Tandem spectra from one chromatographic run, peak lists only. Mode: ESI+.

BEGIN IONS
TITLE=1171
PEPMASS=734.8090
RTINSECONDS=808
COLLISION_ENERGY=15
89.0601 50
133.0858 73
177.1124 22
184.0731 100
673.4474 20
677.2646 25
681.2005 24
715.5750 20
720.4420 23
725.4559 21
END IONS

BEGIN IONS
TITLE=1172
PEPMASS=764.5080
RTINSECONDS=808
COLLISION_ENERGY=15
129.1012 37
416.2327 44
450.5326 40
525.2850 50
528.6873 54
556.2119 43
642.5396 41
679.4152 42
714.5404 40
735.5721 100
END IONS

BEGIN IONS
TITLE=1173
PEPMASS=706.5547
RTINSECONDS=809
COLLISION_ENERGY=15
162.9933 68
214.9172 100
548.7224 53
597.6557 61
614.0846 69
637.3378 68
669.1021 57
672.4270 62
686.5883 58
699.1021 54
END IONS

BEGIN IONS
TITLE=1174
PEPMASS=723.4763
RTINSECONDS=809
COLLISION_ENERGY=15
214.9175 100
425.1949 42
486.0975 37
554.1060 42
558.5629 62
671.0920 52
674.0322 63
689.6361 41
707.1196 56
708.1562 38
END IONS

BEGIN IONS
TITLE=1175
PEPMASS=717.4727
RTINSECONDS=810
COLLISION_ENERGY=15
182.0321 28
184.0731 78
214.9185 31
371.7388 67
377.3641 100
417.3648 44
492.5622 41
514.2819 51
564.0781 29
703.6002 52
END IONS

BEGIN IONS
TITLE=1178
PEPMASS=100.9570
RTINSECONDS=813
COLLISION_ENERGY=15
61.8199 57
64.2832 55
73.9033 75
77.7927 100
84.2334 68
97.6716 71
END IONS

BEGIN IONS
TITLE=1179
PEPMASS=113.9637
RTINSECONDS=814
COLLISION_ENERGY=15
57.3807 77
65.6768 36
68.1156 44
73.6100 100
75.1757 40
END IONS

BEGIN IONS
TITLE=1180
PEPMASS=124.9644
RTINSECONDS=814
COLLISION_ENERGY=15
50.2253 100
84.9590 96
89.5873 73
END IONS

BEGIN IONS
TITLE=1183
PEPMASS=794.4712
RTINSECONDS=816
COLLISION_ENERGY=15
50.0409 40
66.0848 66
73.0559 35
89.9497 56
96.0624 76
137.0306 42
262.2001 33
359.0847 42
429.4960 33
728.3472 100
END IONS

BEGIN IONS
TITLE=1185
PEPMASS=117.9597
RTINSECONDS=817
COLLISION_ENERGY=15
67.3559 88
76.9560 65
85.9365 100
87.5328 65
112.6369 94
END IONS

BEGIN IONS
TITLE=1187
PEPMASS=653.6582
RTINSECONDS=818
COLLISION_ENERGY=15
93.0733 50
160.0920 38
251.1502 37
282.0892 42
381.2150 37
393.2059 37
482.1398 100
508.1205 58
577.9708 38
610.2852 44
END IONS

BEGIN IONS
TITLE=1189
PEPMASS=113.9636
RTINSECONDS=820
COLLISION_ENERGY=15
63.0708 14
63.9193 100
70.0696 16
74.9050 21
78.0899 26
83.9629 28
89.9625 18
98.1138 38
102.1281 37
103.0914 25
END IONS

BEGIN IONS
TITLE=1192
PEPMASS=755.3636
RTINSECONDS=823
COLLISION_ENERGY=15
50.9327 58
407.0140 42
433.2127 60
549.0263 100
557.3008 77
565.7656 47
611.5797 36
615.5530 36
637.5960 41
737.4352 43
END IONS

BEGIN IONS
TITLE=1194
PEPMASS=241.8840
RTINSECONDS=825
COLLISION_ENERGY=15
54.9846 48
113.8537 29
132.0512 100
143.1348 38
149.9632 32
156.8684 32
156.8904 38
157.1478 41
189.2161 37
227.8230 30
END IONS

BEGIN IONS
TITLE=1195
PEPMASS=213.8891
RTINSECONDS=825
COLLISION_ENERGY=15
90.9031 41
117.0621 27
130.9568 28
133.9297 25
133.9676 37
135.9314 30
157.8884 32
180.9821 100
196.0324 49
198.9989 41
END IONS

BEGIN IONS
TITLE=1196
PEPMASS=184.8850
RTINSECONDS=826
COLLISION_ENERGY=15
98.9604 42
99.9673 65
102.9556 33
104.9525 35
128.8916 45
132.9023 65
143.8969 100
146.8954 25
152.0511 32
156.8904 32
END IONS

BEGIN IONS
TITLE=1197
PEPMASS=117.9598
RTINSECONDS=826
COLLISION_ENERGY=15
59.4343 54
94.7623 54
111.0701 100
115.0543 72
END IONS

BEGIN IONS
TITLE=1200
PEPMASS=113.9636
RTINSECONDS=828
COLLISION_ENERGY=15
58.9693 100
65.9348 30
68.9073 33
84.0560 30
85.9389 39
91.0871 72
94.1305 46
END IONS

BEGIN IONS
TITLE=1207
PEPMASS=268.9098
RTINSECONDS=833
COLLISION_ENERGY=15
130.9119 52
139.8647 81
148.1094 58
159.9244 78
172.8648 100
178.8870 42
180.9443 49
184.8650 64
201.8635 43
246.7964 48
END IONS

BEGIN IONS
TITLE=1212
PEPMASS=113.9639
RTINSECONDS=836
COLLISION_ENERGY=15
51.3913 55
53.2031 52
61.4193 86
70.3177 73
72.4127 100
72.6466 43
72.8387 93
81.0484 61
93.1743 59
98.5286 68
END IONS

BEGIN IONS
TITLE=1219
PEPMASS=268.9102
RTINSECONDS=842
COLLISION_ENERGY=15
111.9324 61
132.9057 58
134.8925 41
140.8684 42
149.9225 42
155.8604 85
207.8918 84
210.8845 100
211.8698 42
212.8771 53
END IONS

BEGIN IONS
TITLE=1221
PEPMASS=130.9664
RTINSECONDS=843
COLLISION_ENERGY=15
74.9371 100
END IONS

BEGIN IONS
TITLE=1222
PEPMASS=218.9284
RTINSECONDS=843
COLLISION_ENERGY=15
89.9400 28
128.0621 60
130.9107 52
132.9064 71
133.9109 100
135.9709 29
136.9306 73
156.8657 30
165.0700 34
165.0954 36
END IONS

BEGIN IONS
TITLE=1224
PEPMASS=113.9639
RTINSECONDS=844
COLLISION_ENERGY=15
70.0191 71
76.0385 75
78.0532 79
83.9710 79
83.9866 62
97.9397 100
102.9982 73
END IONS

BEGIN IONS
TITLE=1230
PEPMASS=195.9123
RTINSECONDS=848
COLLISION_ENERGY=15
60.9720 41
67.9338 58
72.9377 68
94.0330 59
109.8827 47
113.9642 100
120.9561 49
124.9035 45
138.9655 62
152.9047 62
END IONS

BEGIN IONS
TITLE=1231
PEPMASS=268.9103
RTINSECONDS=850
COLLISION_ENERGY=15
118.9440 50
132.9029 77
148.9249 83
153.8963 67
155.8601 64
174.8990 62
179.8832 69
199.8787 52
210.8845 100
226.8385 76
END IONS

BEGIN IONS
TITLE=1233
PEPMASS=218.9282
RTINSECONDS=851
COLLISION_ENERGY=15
72.9367 78
130.9677 52
132.9351 78
144.0740 89
150.9149 57
175.9302 81
203.1431 69
216.0775 49
216.0826 50
217.0881 100
END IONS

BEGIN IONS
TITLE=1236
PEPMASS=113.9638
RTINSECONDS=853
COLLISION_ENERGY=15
50.9762 64
61.8965 100
67.9266 31
75.9874 33
88.9235 49
103.0408 42
110.1060 91
END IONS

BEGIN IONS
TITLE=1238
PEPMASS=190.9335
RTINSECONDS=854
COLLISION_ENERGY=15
72.9371 47
96.9588 19
107.0506 51
111.9664 59
132.9003 23
132.9061 49
133.9044 36
133.9166 40
141.8609 15
150.9147 100
END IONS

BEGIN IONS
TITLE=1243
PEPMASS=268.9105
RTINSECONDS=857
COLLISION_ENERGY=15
170.9231 53
178.8975 51
188.9195 42
190.8741 34
203.1151 39
208.8867 36
210.8823 100
212.8715 40
212.8822 72
248.3079 32
END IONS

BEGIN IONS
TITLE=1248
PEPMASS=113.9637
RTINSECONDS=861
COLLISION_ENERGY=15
55.0382 63
68.9717 66
69.8868 58
73.9782 37
87.9769 100
105.0021 58
107.0635 87
109.0795 97
113.9610 37
END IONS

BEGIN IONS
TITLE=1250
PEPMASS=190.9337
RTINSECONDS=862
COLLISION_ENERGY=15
96.9609 34
103.9762 62
111.9690 47
116.9326 55
122.9685 41
132.9048 100
150.9122 95
150.9534 48
161.0929 67
168.9223 50
END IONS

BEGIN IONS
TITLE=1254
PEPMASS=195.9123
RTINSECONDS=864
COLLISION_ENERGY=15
75.0723 100
84.9594 59
107.0490 60
113.9660 50
120.9366 71
124.9008 48
136.9212 72
161.8783 48
177.8869 69
184.7788 57
END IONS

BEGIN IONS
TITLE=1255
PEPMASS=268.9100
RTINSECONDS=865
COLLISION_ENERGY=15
96.9631 67
128.0632 67
132.9048 78
153.9206 75
156.8887 71
165.1291 82
167.9291 71
210.8838 87
211.8823 100
212.8815 82
END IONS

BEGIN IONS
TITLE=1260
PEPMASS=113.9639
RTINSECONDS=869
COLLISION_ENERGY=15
54.9373 97
55.9421 41
93.1174 71
97.8829 100
105.8705 71
109.8436 79
END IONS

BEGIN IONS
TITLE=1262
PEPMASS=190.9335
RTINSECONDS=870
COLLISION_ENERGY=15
107.0521 26
116.9493 21
132.9027 100
132.9069 40
135.0450 22
150.9147 43
164.9030 27
168.0629 30
168.9235 39
173.9155 63
END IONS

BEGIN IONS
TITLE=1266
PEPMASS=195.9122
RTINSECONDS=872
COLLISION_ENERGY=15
72.9359 37
90.8663 40
91.1214 37
108.1395 43
109.0308 29
114.9265 29
118.0181 67
136.0654 36
138.9631 100
156.8878 26
END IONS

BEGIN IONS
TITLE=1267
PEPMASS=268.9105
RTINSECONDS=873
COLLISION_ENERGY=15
148.9240 53
153.9381 44
155.8618 100
180.8694 36
192.8733 63
210.8813 36
213.8725 55
218.0216 61
220.8079 47
260.9347 42
END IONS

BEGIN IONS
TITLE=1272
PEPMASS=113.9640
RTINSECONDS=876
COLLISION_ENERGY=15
75.1057 85
89.9269 100
92.0316 65
101.0248 92
106.8543 61
110.9320 70
END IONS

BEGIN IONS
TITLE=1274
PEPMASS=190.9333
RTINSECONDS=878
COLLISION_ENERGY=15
67.9466 23
96.9591 29
107.0513 62
111.9691 33
122.9689 27
132.9055 100
133.9017 52
150.9125 55
168.9249 35
170.9137 50
END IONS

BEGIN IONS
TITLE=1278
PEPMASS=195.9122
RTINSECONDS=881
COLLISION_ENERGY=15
98.0555 49
120.9548 72
124.8569 49
124.9053 79
126.0341 74
136.9330 100
138.9639 62
156.0334 85
159.8424 69
182.1647 46
END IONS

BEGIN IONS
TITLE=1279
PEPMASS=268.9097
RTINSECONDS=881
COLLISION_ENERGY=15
132.9024 41
133.9107 74
151.9257 41
162.9113 35
198.9309 88
204.8160 35
210.8811 100
211.8766 50
218.8129 41
262.8730 32
END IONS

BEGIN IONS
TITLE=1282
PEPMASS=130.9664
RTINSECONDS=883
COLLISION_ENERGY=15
103.0538 69
113.9654 47
117.9617 44
118.0413 100
END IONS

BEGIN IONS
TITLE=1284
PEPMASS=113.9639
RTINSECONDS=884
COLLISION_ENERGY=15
59.9575 100
72.9396 46
80.9307 70
100.9582 88
105.0971 54
107.0730 41
END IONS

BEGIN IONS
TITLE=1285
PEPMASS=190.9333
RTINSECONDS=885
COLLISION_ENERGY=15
82.0240 34
113.9526 20
129.9047 17
130.9080 19
132.9022 100
138.9665 29
150.9090 15
150.9155 64
151.1136 27
152.1215 28
END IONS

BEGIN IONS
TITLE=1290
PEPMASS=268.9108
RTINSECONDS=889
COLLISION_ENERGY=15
98.0586 100
128.8731 64
130.9072 60
144.0122 71
182.9030 61
190.9163 81
192.8837 60
210.8876 75
228.8934 56
253.8421 73
END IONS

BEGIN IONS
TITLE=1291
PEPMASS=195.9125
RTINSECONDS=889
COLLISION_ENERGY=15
55.9315 62
77.0385 76
112.9578 97
119.8612 47
150.9175 73
151.9125 53
156.9605 83
156.9753 70
168.1207 47
181.0867 100
END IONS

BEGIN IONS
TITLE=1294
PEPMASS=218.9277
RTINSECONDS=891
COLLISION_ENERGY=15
111.8920 28
128.0625 32
133.9112 100
143.0734 33
151.9223 52
162.9149 35
166.9300 43
191.0762 29
216.0802 48
217.0902 28
END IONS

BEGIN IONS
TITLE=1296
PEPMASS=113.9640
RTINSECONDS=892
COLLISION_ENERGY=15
59.0833 45
66.9422 100
70.9573 53
81.0239 27
94.0561 53
101.9782 29
END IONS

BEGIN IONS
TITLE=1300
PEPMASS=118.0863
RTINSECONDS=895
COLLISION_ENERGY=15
118.0863 100
END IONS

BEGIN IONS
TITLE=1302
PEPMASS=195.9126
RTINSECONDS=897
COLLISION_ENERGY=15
54.0708 42
98.9916 45
108.0546 64
111.0391 50
120.9530 50
132.8820 52
138.9624 100
156.8878 39
169.9179 44
173.2149 56
END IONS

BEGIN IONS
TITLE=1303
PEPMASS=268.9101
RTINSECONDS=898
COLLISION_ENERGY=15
132.9032 100
143.8810 64
168.8912 55
173.1527 53
192.8704 89
210.8823 100
217.8785 92
226.8781 71
228.8899 55
246.0445 68
END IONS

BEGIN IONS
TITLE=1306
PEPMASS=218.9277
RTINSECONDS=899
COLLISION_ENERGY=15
72.9377 54
87.9171 54
118.9204 100
126.1253 54
133.9137 56
136.9304 54
144.9028 71
179.9200 71
187.8544 51
202.0808 85
END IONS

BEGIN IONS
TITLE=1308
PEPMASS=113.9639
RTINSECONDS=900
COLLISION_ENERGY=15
50.8943 43
52.0239 100
95.0806 62
95.9980 84
113.9673 41
END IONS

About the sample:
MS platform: Waters SYNAPT G2-S
